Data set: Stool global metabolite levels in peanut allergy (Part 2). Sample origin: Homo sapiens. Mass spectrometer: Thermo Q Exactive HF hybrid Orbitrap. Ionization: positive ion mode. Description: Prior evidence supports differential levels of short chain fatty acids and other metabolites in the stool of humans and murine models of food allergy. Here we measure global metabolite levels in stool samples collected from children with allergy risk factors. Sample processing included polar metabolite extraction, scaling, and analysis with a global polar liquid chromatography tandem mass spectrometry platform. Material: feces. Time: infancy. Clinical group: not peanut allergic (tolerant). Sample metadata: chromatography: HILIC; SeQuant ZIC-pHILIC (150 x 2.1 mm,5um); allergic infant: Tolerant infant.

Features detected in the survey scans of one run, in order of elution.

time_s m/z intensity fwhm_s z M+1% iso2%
906 76.0883 9.8e4 14 - - -
907 171.1493 1.7e5 36 - - -
907 72.0450 9.7e4 11 - - -
910 205.1553 2.2e5 26 - - -
910 76.0643 1.2e5 14 - - -
910 246.1823 1.1e5 23 - - -
911 164.9207 2.3e5 15 - - -
911 167.1156 1.5e5 10 - - -
912 145.1038 2.7e5 8 - - -
912 167.1159 1.8e5 13 - - -
912 237.1587 1.8e5 20 1 20 -
912 180.0448 1.2e5 14 - - -
912 168.9460 1.1e5 6 - - -
912 246.1798 8.5e4 29 - - -
913 237.1605 1.4e5 21 1 24 -
913 76.0885 1.3e5 9 - - -
913 145.1976 9.6e4 6 - - -
916 145.1664 3.7e5 6 - - -
916 156.0774 8.3e4 14 - - -
917 166.0647 8.4e4 11 - - -
919 145.1642 2.5e5 8 - - -
919 125.0383 9.7e4 17 - - -
919 186.9443 8.6e4 15 - - -
920 145.1662 2.3e5 9 - - -
920 76.0645 1.3e5 21 - - -
921 234.0758 1.5e5 35 - - -
921 260.1979 1.4e5 19 1 19 -
921 72.0451 8.6e4 14 - - -
922 260.1954 1.3e5 19 1 21 -
925 168.0294 1.8e5 14 - - -
925 131.0900 1.1e5 8 - - -
926 76.0886 1.0e5 12 - - -
926 146.1652 9.8e4 36 - - -
926 180.0452 9.7e4 15 - - -
926 72.0451 8.9e4 9 - - -
926 145.1032 8.2e4 9 - - -
928 213.0990 9.6e4 13 - - -
930 168.9463 1.9e5 25 - - -
930 106.0867 1.5e5 21 - - -
930 153.1000 9.3e4 7 - - -
930 329.0030 9.2e4 12 - - -
931 171.1495 1.8e5 19 - - -
931 122.0067 1.5e5 28 - - -
932 114.0702 9.3e4 9 - - -
932 125.0385 8.9e4 9 - - -
934 202.9221 1.1e5 21 - - -
934 354.2863 1.0e5 20 - - -
935 171.1133 1.7e5 20 - - -
935 168.0296 1.5e5 11 - - -
935 159.1496 1.2e5 10 - - -
936 131.1730 1.5e5 6 - - -
936 124.0421 1.0e5 6 - - -
937 153.1002 2.1e5 11 - - -
937 114.1143 9.8e4 12 - - -
939 104.1263 3.2e5 15 - - -
939 131.0635 2.0e5 6 - - -
940 105.1045 1.4e5 10 - - -
940 171.1495 1.3e5 15 - - -
941 104.1271 4.5e5 14 - - -
941 133.1245 4.4e5 25 - - -
941 120.9725 1.5e5 19 - - -
941 163.1333 1.4e5 19 - - -
941 88.0763 1.1e5 38 - - -
942 206.1526 4.4e5 22 - - -
942 131.1722 2.1e5 9 - - -
942 114.1135 2.1e5 12 - - -
942 131.4757 1.6e5 16 - - -
942 186.9447 1.2e5 24 - - -
942 131.4477 1.2e5 11 - - -
942 261.2274 1.0e5 14 - - -
945 130.7618 2.4e5 20 3 39 -
945 131.4756 2.0e5 14 - - -
946 153.1002 2.9e5 7 - - -
946 354.2832 1.4e5 82 - - -
946 131.4741 1.3e5 5 - - -
946 130.7896 1.2e5 21 - - -
946 131.4478 1.0e5 13 - - -
946 162.9295 1.0e5 9 - - -
946 100.1127 8.7e4 7 - - -
946 202.2273 8.4e4 6 - - -
947 104.0883 4.7e5 8 - - -
947 114.0694 2.0e5 22 - - -
947 159.1496 1.3e5 13 - - -
947 116.0710 1.2e5 36 - - -
947 206.6524 1.1e5 21 - - -
947 202.9204 9.9e4 35 - - -
947 166.0867 8.2e4 29 - - -
949 131.0639 1.9e5 18 - - -
949 105.1046 1.0e5 13 - - -
949 124.0414 8.2e4 17 - - -
950 175.1443 8.9e4 6 - - -
952 104.0878 3.0e5 9 - - -
952 146.9808 2.1e5 20 - - -
952 186.9432 1.3e5 25 - - -
952 125.0381 1.1e5 37 - - -
954 131.0925 2.8e5 5 - - -
954 163.1333 1.8e5 14 - - -
954 131.1726 1.7e5 17 - - -
954 92.0713 1.6e5 15 - - -
954 122.0068 1.6e5 17 - - -
954 146.1373 9.3e4 14 - - -
955 131.0914 5.5e5 17 - - -
955 131.0647 1.5e5 5 - - -
955 120.9726 1.5e5 10 - - -
957 168.9465 2.3e5 29 - - -
957 171.1495 1.4e5 19 - - -
957 327.0078 8.2e4 38 - - -
958 90.0763 8.6e4 20 - - -
959 146.9807 2.5e5 9 - - -
959 159.1496 1.5e5 14 - - -
959 90.1074 9.4e4 15 - - -
961 125.0384 9.9e4 18 - - -
961 147.1130 9.1e4 14 - - -
963 104.1270 1.4e5 8 - - -
963 73.0655 1.2e5 31 - - -
964 131.1444 2.8e5 6 - - -
967 131.1461 2.2e5 5 - - -
967 92.0713 9.5e4 14 - - -
972 159.1497 2.2e5 20 - - -
972 180.0448 8.4e4 21 - - -
973 168.0295 1.5e5 30 - - -
973 130.0869 9.9e4 10 - - -
974 137.9842 2.0e5 80 - - -
974 147.1131 9.2e4 14 - - -
978 89.1080 3.4e5 90 - - -
979 202.9223 1.1e5 35 - - -
981 130.0869 8.9e4 9 - - -
982 168.0296 1.6e5 34 1 7 -
982 122.0718 9.8e4 14 - - -
982 180.0449 9.0e4 22 - - -
983 122.0816 3.8e5 24 - - -
986 122.0718 9.8e4 14 - - -
990 202.9224 1.2e5 12 - - -
990 213.0978 1.1e5 24 - - -
990 223.1451 9.3e4 39 - - -
991 86.0608 2.0e5 6 - - -
991 101.0603 1.1e5 8 - - -
991 87.0447 9.7e4 6 - - -
994 122.0068 2.6e5 81 - - -
994 137.9843 2.5e5 32 - - -
994 234.0778 2.0e5 42 - - -
1005 234.0780 1.2e5 16 - - -
1006 162.9296 8.8e4 26 - - -
1009 202.9222 1.5e5 14 - - -
1010 147.1131 4.4e5 20 1 3 5
1010 120.9728 2.6e5 61 - - -
1010 125.0384 8.9e4 29 - - -
1014 298.1875 3.6e5 17 1 9 -
1015 88.0764 2.7e5 52 - - -
1017 265.1124 2.2e5 13 - - -
1017 117.1027 2.1e5 20 - - -
1017 213.0985 1.4e5 129 - - -
1021 97.9919 3.6e5 105 - - -
1022 215.6550 5.8e5 13 - - -
1022 151.6258 1.6e5 17 - - -
1022 202.9218 1.4e5 25 - - -
1023 152.0921 8.2e4 11 - - -
1026 146.9807 3.5e5 61 - - -
1026 151.6261 1.2e5 15 - - -
1027 164.1285 4.7e5 21 1 3 -
1027 168.9464 4.1e5 68 - - -
1027 186.9446 2.2e5 40 1 9 9
1027 102.0920 1.1e5 26 - - -
1034 180.0447 1.3e5 30 - - -
1034 146.1180 1.0e5 7 - - -
1034 84.0815 8.2e4 22 - - -
1035 130.0867 2.4e5 24 - - -
1035 209.1292 8.7e4 17 - - -
1038 190.1578 8.6e4 8 - - -
1039 81.0535 2.9e5 468 - - -
1039 70.0659 1.3e5 5 - - -
1039 189.1124 1.2e5 15 - - -
1041 189.2077 8.9e4 21 1 15 -
1042 189.1137 9.5e4 17 - - -
1043 179.1286 1.5e5 18 2 21 -
1046 217.0526 8.8e4 10 - - -
1047 145.1339 2.5e5 36 - - -
1047 185.1399 1.8e5 5 - - -
1047 177.1237 9.7e4 22 - - -
1050 133.0703 2.1e5 6 - - -
1050 179.1291 9.6e4 10 2 20 -
1050 125.0383 9.0e4 30 - - -
1051 133.1241 1.9e5 7 1 9 -
1051 213.0990 1.5e5 78 - - -
1051 217.0539 1.3e5 20 - - -
1051 265.1881 8.9e4 15 1 16 -
1053 185.1400 2.6e5 19 1 7 -
1053 133.1251 2.4e5 15 1 7 -
1053 344.1829 8.5e4 18 - - -
1055 134.0946 2.6e5 17 - - -
1056 70.0659 5.9e5 28 - - -
1056 344.1865 8.2e4 21 - - -
1057 168.9464 8.2e4 14 - - -
1058 191.1393 3.4e5 21 1 6 -
1058 190.1637 1.5e5 8 1 15 -
1058 133.1264 1.0e5 9 - - -
1059 133.0697 2.3e5 11 - - -
1059 289.1488 9.3e4 44 - - -
1059 116.0486 8.5e4 27 - - -
1063 217.0544 1.2e5 11 - - -
1067 133.0704 1.3e5 9 - - -
1070 74.0972 2.0e5 151 - - -
1070 202.9218 8.5e4 12 - - -
1071 133.1259 9.6e4 10 1 8 -
1072 186.9446 8.5e4 15 1 19 16
1074 234.0760 1.0e5 58 - - -
1075 133.0692 9.3e4 7 - - -
1075 114.0555 8.7e4 38 - - -
1079 145.1340 1.7e5 33 - - -
1082 202.9220 1.0e5 13 - - -
1086 117.1027 5.2e5 21 - - -
1089 180.0448 9.9e4 45 - - -
1091 144.1024 8.9e4 25 - - -
1092 319.1614 5.7e5 25 1 5 -
1092 202.9219 1.1e5 14 - - -
1093 144.1022 9.4e4 10 - - -
1097 189.1351 1.8e5 22 - - -
1102 120.1023 1.3e5 16 - - -
1104 146.9807 3.2e5 115 - - -
1108 137.9842 2.8e5 78 - - -
1108 186.9445 1.9e5 66 - - -
1108 202.9221 1.4e5 15 - - -
1108 234.0779 1.4e5 64 - - -
1113 162.9295 9.9e4 71 - - -
1119 145.1339 1.9e5 59 - - -
1120 178.1077 4.9e5 24 - - -
1120 202.9219 1.3e5 33 - - -
1120 125.0384 9.0e4 53 - - -
1125 168.9463 4.0e5 70 - - -
1125 97.9919 3.9e5 113 - - -
1127 246.1815 4.1e5 16 1 5 -
1127 122.0067 2.5e5 77 - - -
1127 104.1269 9.6e4 50 - - -
1128 148.1165 8.7e4 11 - - -
1129 76.0764 1.7e5 35 - - -
1133 112.0874 4.1e5 30 1 3 -
1133 120.9727 2.6e5 71 1 5 -
1138 87.1004 1.2e5 52 - - -
1144 234.0770 3.4e5 22 - - -
1146 147.0801 1.2e5 7 - - -
1149 231.0681 9.3e4 36 - - -
1150 231.0701 1.1e5 38 - - -
1150 255.0985 1.0e5 15 1 13 -
1150 99.0923 9.1e4 13 - - -
1152 147.0797 1.5e5 10 - - -
1154 180.0448 1.2e5 68 - - -
1156 358.2012 4.0e5 24 1 13 -
1156 147.1455 3.2e5 6 1 7 -
1156 359.1620 1.0e5 19 - - -
1157 129.1026 2.5e5 21 1 4 -
1157 293.2165 1.4e5 16 1 15 -
1157 137.1037 1.3e5 21 - - -
1157 188.1759 9.3e4 17 - - -
1158 293.2194 1.2e5 16 1 17 -
1158 133.1169 9.5e4 11 - - -
1158 359.1658 8.4e4 17 - - -
1159 148.1102 3.4e5 21 - - -
1161 255.0961 8.8e4 35 1 11 -
1162 172.0920 5.1e5 16 2 14 -
1162 147.0805 3.3e5 16 1 7 -
1163 213.0987 3.5e5 17 - - -
1163 147.1457 2.7e5 7 - - -
1163 173.1652 1.0e5 20 - - -
1164 85.0848 9.9e4 39 - - -
1165 358.1990 3.7e5 28 - - -
1165 131.0900 2.6e5 10 - - -
1167 214.0912 1.5e5 31 1 5 -
1168 115.0870 5.6e5 28 - - -
1168 147.0814 1.9e5 6 - - -
1170 180.0448 1.2e5 15 - - -
1173 131.1183 1.4e5 39 - - -
1173 214.0916 1.2e5 14 - - -
1173 137.9842 1.2e5 14 - - -
1174 234.0774 3.7e5 34 1 5 4
1174 122.0067 1.0e5 17 1 15 -
1177 146.1181 1.8e5 30 - - -
1183 128.0710 3.4e5 39 - - -
1187 102.0919 4.7e5 36 - - -
1187 191.0771 8.8e4 13 - - -
1188 99.0923 2.3e5 35 - - -
1191 180.0448 1.4e5 9 1 6 -
1191 173.1653 1.3e5 57 - - -
1193 162.1128 3.5e5 21 1 4 -
1193 120.9727 2.3e5 53 - - -
1193 104.1269 1.2e5 32 - - -
1194 87.1004 1.4e5 32 - - -
1195 162.9295 8.4e4 21 - - -
1196 137.9842 2.3e5 39 1 3 -
1196 202.9220 1.3e5 17 - - -
1204 176.1395 1.9e5 25 1 5 -
1204 202.9218 1.5e5 25 - - -
1204 213.0987 1.4e5 28 1 10 -
1209 175.1605 9.0e4 14 - - -
1213 74.0608 1.3e5 351 - - -
1215 213.0985 1.7e5 30 1 9 -
1218 131.1183 9.2e4 76 - - -
1220 175.0764 9.1e4 22 1 6 -
1220 197.1011 8.6e4 19 - - -
1221 236.1830 1.7e5 117 - - -
1221 234.0778 1.1e5 37 - - -
1221 125.0384 8.4e4 41 - - -
1222 184.1244 4.6e5 26 - - -
1222 180.0446 2.4e5 42 1 5 -
1222 176.1164 2.4e5 26 - - -
1222 187.1191 1.8e5 27 - - -
1222 184.1305 1.0e5 12 - - -
1222 180.1597 9.2e4 48 - - -
1226 175.0778 1.0e5 10 - - -
1227 175.1615 1.0e5 13 - - -
1229 74.0972 2.0e5 447 - - -
1229 166.0648 9.8e4 72 - - -
1229 184.1307 9.4e4 15 - - -
1230 202.9218 1.7e5 12 - - -
1239 141.0512 8.8e4 35 - - -
1240 213.0987 1.4e5 28 - - -
1241 162.9295 1.2e5 62 - - -
1247 202.9218 1.8e5 22 - - -
1252 186.9444 2.5e5 324 1 7 7
1253 236.1844 2.0e5 148 - - -
1262 162.9295 1.1e5 66 - - -
1269 213.0985 1.1e5 29 - - -
1271 236.1840 2.0e5 17 - - -
1273 141.0513 1.0e5 109 - - -
1273 125.0384 9.0e4 51 - - -
1273 166.0649 8.2e4 25 - - -
1281 236.1840 1.9e5 18 - - -
1289 137.9842 3.1e5 281 - - -
1289 122.0067 3.1e5 276 1 4 -
1290 120.9727 3.2e5 266 1 5 -
1290 202.9219 1.8e5 65 - - -
1294 236.1837 1.8e5 32 - - -
1296 213.0988 1.4e5 42 - - -
1304 185.1278 9.0e4 11 - - -
1305 116.0711 1.1e5 54 - - -
1310 133.0976 1.2e5 54 - - -
1311 166.0650 8.6e4 37 - - -
1327 234.0759 8.3e4 35 - - -
1328 146.9807 3.0e5 184 - - -
1328 202.9219 1.9e5 37 - - -
1328 147.1132 1.6e5 24 - - -
1331 132.1022 5.5e5 327 1 2 -
1338 234.0773 1.2e5 69 1 8 -
1340 116.0711 1.1e5 109 - - -
1342 213.0987 1.8e5 61 - - -
1344 236.1840 2.0e5 21 1 4 -
1356 236.1842 1.7e5 10 - - -
1356 147.1132 1.7e5 39 - - -
1356 162.9296 1.1e5 13 - - -
1357 146.9807 3.0e5 290 - - -
1361 162.9295 1.2e5 73 - - -
1373 234.0771 1.3e5 73 1 7 -
1374 180.0448 1.6e5 241 1 4 -
1375 143.0401 8.5e4 28 - - -
1377 202.9219 2.0e5 31 - - -
1382 236.1839 2.3e5 33 - - -
1391 236.1840 1.8e5 14 1 5 -
1391 202.9220 1.7e5 24 - - -
1391 213.0987 1.4e5 38 - - -
1391 143.0400 1.1e5 10 - - -
1393 125.0382 9.0e4 9 - - -
1404 125.0385 8.7e4 12 - - -
1407 213.0987 1.4e5 11 - - -
1412 125.0384 8.1e4 22 - - -
1416 162.9295 1.2e5 39 - - -
1419 130.0978 5.7e5 40 1 3 -
1419 202.9219 2.0e5 101 - - -
1424 234.0776 1.5e5 67 - - -
1424 141.0513 9.2e4 59 - - -
1427 188.1761 5.1e5 210 - - -
1427 236.1839 2.1e5 47 - - -
1427 213.0986 1.8e5 73 - - -
1434 141.0513 8.4e4 13 - - -
1438 157.1088 3.5e5 39 - - -
1440 214.0906 8.8e4 81 - - -
1441 74.0608 1.2e5 196 - - -
1442 116.0711 8.4e4 70 - - -
1449 234.0776 1.4e5 29 - - -
1454 141.0513 1.2e5 21 - - -
1459 97.9919 5.1e5 396 - - -
1461 236.1840 2.5e5 32 - - -
1461 143.0400 1.5e5 80 - - -
1462 234.0775 1.7e5 18 - - -
1470 124.0415 8.5e4 8 - - -
1471 147.1132 1.6e5 121 - - -
1475 234.0773 1.4e5 21 - - -
1479 143.0400 1.3e5 6 - - -
1480 236.1839 2.3e5 25 - - -
1483 119.0401 1.1e5 84 - - -
1483 162.9295 1.1e5 25 - - -
1483 214.0911 9.0e4 110 - - -
1493 213.0987 1.9e5 43 - - -
1497 234.0774 1.9e5 25 - - -
1497 143.0399 1.5e5 18 - - -
1498 119.0400 1.1e5 70 - - -
1505 234.0774 1.9e5 24 - - -
1505 202.9218 1.5e5 27 - - -
1507 143.0400 1.3e5 9 - - -
1509 236.1837 2.5e5 74 - - -
1509 104.0823 1.8e5 25 - - -
1509 116.0711 9.1e4 86 - - -
